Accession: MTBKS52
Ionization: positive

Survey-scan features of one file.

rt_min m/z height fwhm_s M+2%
16.24 609.626 3.3e1 3 -
16.24 633.613 3.3e1 4 -
16.24 672.640 3.2e1 8 -
16.24 563.538 2.9e1 5 -
16.24 103.962 2.6e1 4 -
16.24 625.639 2.2e1 4 -
16.24 429.317 2.1e1 6 -
16.24 533.490 1.8e1 3 -
16.24 690.685 4.1e1 4 -
16.24 678.692 3.2e1 20 -
16.24 637.647 3.0e1 11 -
16.24 587.525 2.5e1 4 -
16.24 611.532 2.4e1 6 -
16.24 484.491 2.1e1 6 -
16.24 186.989 1.7e1 6 -
16.24 544.486 1.3e1 4 -
16.25 662.660 4.9e1 9 -
16.25 624.648 3.7e1 4 -
16.25 522.508 3.5e1 15 -
16.25 633.166 2.6e1 3 -
16.25 684.649 2.4e1 5 -
16.25 243.894 2.4e1 6 -
16.25 556.580 2.4e1 5 -
16.25 763.525 1.8e1 4 -
16.25 391.292 1.8e1 11 -
16.25 423.359 1.0e1 5 -
16.26 554.571 4.4e1 3 -
16.26 512.526 3.1e1 4 -
16.26 143.965 3.0e1 18 -
16.26 549.522 2.5e1 7 -
16.26 615.566 2.4e1 8 -
16.26 429.325 2.2e1 5 -
16.26 928.268 1.3e1 6 -
16.27 582.591 4.6e1 3 -
16.27 605.585 4.3e1 7 -
16.27 647.643 2.4e1 5 -
16.27 141.962 2.2e1 4 -
16.27 525.520 2.1e1 8 -
16.27 628.194 2.1e1 3 -
16.27 802.547 1.3e1 6 -
